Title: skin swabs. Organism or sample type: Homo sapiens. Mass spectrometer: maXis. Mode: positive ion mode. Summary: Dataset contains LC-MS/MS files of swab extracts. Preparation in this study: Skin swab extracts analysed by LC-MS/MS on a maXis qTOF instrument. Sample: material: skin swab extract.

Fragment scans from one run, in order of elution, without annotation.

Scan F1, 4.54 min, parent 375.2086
strong (>30%): 162.102 181.127 201.001 227.161 303.239 313.175 329.046 339.140 340.086 359.193 373.191
medium (5-30%): 308.958

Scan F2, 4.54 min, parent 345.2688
strong (>30%): 226.215 345.274
medium (5-30%): 218.071 249.889 263.182 264.202 297.130 322.932
weak (<5%): 303.236

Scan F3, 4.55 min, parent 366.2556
strong (>30%): 119.083 155.100 165.086 170.077 185.113 198.003 201.002 229.193 235.109 239.142 245.036 272.208 309.324 319.197 320.276 347.194 349.214 349.237 349.335 364.208 364.318
medium (5-30%): 149.131

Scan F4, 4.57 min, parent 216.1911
strong (>30%): 216.195
medium (5-30%): 199.167
weak (<5%): 90.975 155.145 173.083 193.997 197.099 198.193

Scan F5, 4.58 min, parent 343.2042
strong (>30%): 343.209
medium (5-30%): 183.174 238.215 240.230 241.255 253.154 291.143 299.148 301.078 319.132 341.244 341.274
weak (<5%): 183.200 183.220 187.144 255.900 266.152 283.127 285.177 321.233

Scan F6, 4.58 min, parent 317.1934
strong (>30%): 89.058 101.058 123.113 125.091 129.057 139.078 153.116 163.109 171.133 199.103 201.091 211.141 213.169 215.145 216.145 241.154 243.205 271.200 273.186 299.196 300.185 315.198

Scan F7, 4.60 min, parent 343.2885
strong (>30%): 240.231
medium (5-30%): 241.234

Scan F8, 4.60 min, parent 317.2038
strong (>30%): 143.088 147.070 148.083 163.108 187.097 195.096 198.137 199.147 201.160 211.147 215.142 229.155 233.129 251.199 253.200 256.180 261.142 271.214 299.202 300.163 301.217 315.197

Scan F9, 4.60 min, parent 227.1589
strong (>30%): 95.082 97.067 97.101 98.098 108.087 109.097 118.070 119.086 121.101 125.096 145.098 152.004 163.146 164.151 173.135 181.156 191.143 192.153 205.968 211.205 227.161
medium (5-30%): 149.133

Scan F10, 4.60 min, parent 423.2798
strong (>30%): 240.232
medium (5-30%): 241.238

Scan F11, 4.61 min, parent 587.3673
strong (>30%): 133.086 149.022 193.050 237.076
medium (5-30%): 87.041 93.067 168.107 177.112 194.049 238.078 240.102 267.163 295.190 317.697 328.154 340.144 345.191 385.091 386.095 501.191 525.315 547.340

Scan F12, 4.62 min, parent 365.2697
strong (>30%): 126.049 240.231 241.231 262.212 307.270
medium (5-30%): 137.075 183.179 187.108 241.158 241.199 258.154 259.151 263.216 275.198 284.164 303.247 304.250 308.275 318.209 321.284 346.174 349.202
